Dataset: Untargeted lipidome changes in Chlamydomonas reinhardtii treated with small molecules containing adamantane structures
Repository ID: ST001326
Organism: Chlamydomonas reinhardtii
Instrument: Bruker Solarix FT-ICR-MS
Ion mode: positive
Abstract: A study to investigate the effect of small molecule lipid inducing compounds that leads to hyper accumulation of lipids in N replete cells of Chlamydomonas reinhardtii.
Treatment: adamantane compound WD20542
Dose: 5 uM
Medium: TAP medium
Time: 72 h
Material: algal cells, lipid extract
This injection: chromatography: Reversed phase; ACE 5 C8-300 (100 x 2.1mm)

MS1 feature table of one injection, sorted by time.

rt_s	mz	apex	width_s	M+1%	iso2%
1491	871.974	6.9e6	15	-	-
1491	871.756	6.7e6	6	-	-
1491	871.784	6.6e6	9	-	-
1491	437.250	4.1e6	28	-	-
1491	217.914	4.0e6	17	-	-
1491	871.873	3.5e6	16	-	-
1491	174.327	3.5e6	9	-	-
1491	436.326	3.2e6	5	-	-
1491	437.268	3.0e6	23	-	-
1491	174.513	3.0e6	22	-	-
1491	1800.954	2.2e6	19	-	-
1491	929.569	2.1e6	21	-	-
1491	580.770	2.0e6	18	106	-
1491	218.131	1.9e6	23	-	-
1492	290.878	4.7e6	7	-	-
1492	872.813	2.8e6	15	-	-
1492	580.840	2.6e6	19	162	-
1493	218.148	4.4e6	25	-	-
1493	1512.997	3.1e6	19	-	-
1493	872.896	2.0e6	20	-	-
1493	174.322	8.2e6	11	-	-
1493	217.909	5.2e6	10	-	-
1493	872.741	3.8e6	15	-	-
1493	174.330	2.2e6	13	-	-
1493	291.191	2.2e6	28	-	-
1494	174.510	2.1e6	11	-	-
1494	1764.015	1.9e6	34	-	-
1495	875.480	3.1e6	25	-	-
1495	1511.998	3.0e6	13	-	-
1495	645.756	2.3e6	3	-	-
1495	436.340	2.0e6	11	-	-
1495	1487.998	3.9e6	17	-	-
1496	290.870	5.0e6	20	-	-
1496	1569.974	3.0e6	27	113	68
1496	1092.699	2.9e6	11	81	-
1496	1489.799	2.7e6	8	96	-
1497	290.502	8.5e6	27	-	-
1497	436.317	7.7e6	12	-	-
1497	871.821	4.8e6	7	-	-
1497	174.516	4.3e6	20	-	-
1497	1765.018	2.7e6	31	66	-
1497	1065.567	2.5e6	31	-	-
1497	716.483	2.5e6	17	-	-
1497	1465.806	2.2e6	6	90	61
1497	1513.993	2.1e6	16	-	-
1497	619.517	2.0e6	11	-	-
1497	873.239	1.9e6	28	-	-
1497	1436.062	5.1e6	11	96	49
1497	872.132	4.3e6	13	-	-
1497	1488.999	4.2e6	17	-	-
1497	174.312	3.5e6	21	-	-
1497	874.337	3.1e6	7	-	-
1497	906.659	2.9e6	11	64	-
1497	290.889	2.8e6	15	-	-
1497	936.642	2.7e6	13	58	-
1497	717.510	2.2e6	34	-	-
1498	871.018	4.5e6	5	62	-
1498	1613.007	3.0e6	18	94	45
1498	906.691	2.7e6	19	-	-
1498	956.597	2.5e6	15	-	-
1498	956.534	2.4e6	24	68	-
1498	1489.592	2.1e6	13	95	53
1498	620.508	2.0e6	5	-	-
1499	636.499	6.9e6	12	45	-
1499	1506.917	3.8e6	13	83	47
1499	612.501	2.9e6	7	-	-
1499	906.603	2.4e6	14	77	-
1499	436.213	1.9e6	20	-	-
1499	1255.025	5.5e6	8	83	49
1499	939.618	5.1e6	4	-	-
1499	1230.855	2.8e6	8	72	39
1499	1334.983	2.0e6	10	83	-
1499	1652.080	2.0e6	14	-	-
1500	716.507	5.1e6	34	-	-
1500	1932.151	5.0e6	5	-	-
1500	290.865	3.8e6	4	-	-
1500	291.176	2.3e6	32	-	-
1500	619.503	2.2e6	11	-	-
1500	678.587	2.1e6	11	-	-
1500	704.602	2.1e6	11	57	-
1501	718.546	3.0e6	11	50	-
1501	469.291	2.6e6	9	57	-
1501	636.465	6.6e6	9	43	-
1501	732.500	5.4e6	5	56	-
1501	871.260	5.2e6	5	-	-
1501	290.553	4.3e6	5	-	-
1501	1230.735	3.2e6	11	87	-
1501	742.459	2.8e6	5	43	-
1502	1741.730	7.9e6	3	-	-
1502	436.320	5.0e6	10	-	-
1502	1235.981	4.7e6	12	79	-
1502	938.478	4.4e6	9	53	-
1502	964.561	3.3e6	12	63	-
1503	1206.873	3.4e6	7	-	-
1503	1310.986	2.8e6	21	78	-
1503	318.256	2.6e6	11	43	-
1503	704.497	2.5e6	4	-	-
1503	964.483	2.2e6	9	63	-
1503	1360.992	1.9e6	11	-	-
1503	756.528	8.5e6	8	-	-
1503	290.520	7.8e6	7	-	-
1503	748.525	3.8e6	15	64	-
1503	707.513	3.0e6	6	-	-
1503	716.468	2.1e6	7	-	-
1504	742.484	7.7e6	3	-	-
1504	1230.915	4.9e6	6	99	-
1504	893.512	2.9e6	17	-	-
1504	1237.989	2.1e6	12	-	-
1504	1045.626	2.0e6	13	80	53
1505	964.661	5.2e6	9	65	23
1505	936.630	2.9e6	10	-	-
1506	734.528	2.8e6	3	-	-
1506	1094.482	2.6e6	10	67	28
1506	1274.942	2.0e6	19	-	-
1506	956.631	1.9e6	11	-	-
1507	756.503	4.0e6	6	-	-
1507	888.627	2.1e6	14	53	-
1507	965.620	1.9e6	5	-	-
1507	1211.849	2.6e6	6	81	-
1508	798.617	8.3e6	13	55	21
1508	577.493	8.3e6	14	47	13
1508	790.608	4.9e6	13	-	-
1508	1213.987	3.4e6	15	37	-
1508	645.717	2.6e6	7	-	-
1508	288.742	2.3e6	14	39	-
1509	680.601	7.3e6	11	43	-
1509	1181.013	6.9e6	13	-	-
1509	798.585	4.4e6	8	-	-
1509	1180.952	3.5e6	7	85	-
1509	654.587	3.2e6	16	-	-
1509	647.403	2.8e6	9	57	-
1509	647.364	2.5e6	13	50	-
1509	748.466	2.3e6	15	53	-
1509	757.505	2.3e6	9	-	-
1509	791.575	2.0e6	6	-	-
1509	680.515	1.9e6	11	46	-
1509	1180.745	1.9e6	12	80	42
1509	743.500	6.5e6	5	-	-
1509	816.595	3.0e6	7	-	-
1509	648.429	2.5e6	3	-	-
1509	603.498	2.3e6	7	64	-
1510	577.444	5.3e6	15	41	-
1510	306.258	4.6e6	13	38	-
1510	1940.495	4.5e6	15	-	-
1510	603.460	3.8e6	12	78	-
1510	798.497	3.8e6	13	-	-
1511	1182.017	5.9e6	14	47	-
1511	798.551	5.0e6	14	62	-
1511	603.525	3.3e6	13	75	-
1511	680.558	2.8e6	8	47	-
1511	908.618	2.5e6	14	64	-
1511	782.603	2.4e6	15	-	-
1511	399.286	1.9e6	13	52	-
1511	577.477	7.9e6	13	46	-
1511	1211.702	2.8e6	15	77	-
1511	306.269	2.2e6	12	46	-
1511	733.392	2.0e6	5	-	-
1511	1275.945	1.9e6	19	-	-
1512	908.702	3.4e6	21	59	-
1512	1159.978	3.4e6	7	87	42
1512	748.495	3.0e6	15	-	-
1512	843.625	2.4e6	7	-	-
1512	742.344	2.4e6	3	-	-
1512	756.496	2.2e6	12	-	-
1512	655.591	2.0e6	15	-	-
1513	1160.040	8.0e6	11	82	35
1513	816.623	6.0e6	8	-	-
1513	565.542	4.7e6	11	43	-
1513	906.625	3.5e6	11	53	-
1513	565.527	3.0e6	11	50	-
1513	1944.709	2.9e6	17	-	-
1513	858.601	2.4e6	6	60	-
1513	565.495	2.1e6	15	45	-
1513	647.443	7.0e6	16	52	-
1513	799.595	3.7e6	11	-	-
1513	650.560	3.4e6	14	49	-
1513	601.490	2.9e6	9	60	-
1513	906.539	2.1e6	15	-	-
1513	1159.784	2.0e6	11	73	-
1514	1337.659	4.4e6	11	43	-
1514	566.559	4.2e6	13	21	-
1514	858.634	2.3e6	13	-	-
1515	1336.655	5.4e6	11	368	-
1515	650.598	4.6e6	15	47	-
1515	882.690	3.2e6	15	60	-
1516	353.254	4.4e6	22	47	-
1516	1927.967	4.2e6	19	-	-
1516	252.862	2.6e6	7	-	-
1516	764.575	2.4e6	10	73	-
1516	353.271	2.1e6	15	49	-
1517	1936.272	5.8e6	7	-	-
1517	1485.781	4.3e6	3	-	-
1517	1923.839	2.9e6	23	-	-
1517	742.325	2.5e6	5	42	-
1517	860.649	2.1e6	7	-	-
1517	759.373	2.0e6	6	-	-
1518	1932.099	5.2e6	7	-	-
1518	843.654	4.5e6	8	55	-
1518	1944.680	2.7e6	7	-	-
1518	764.479	2.4e6	12	50	-
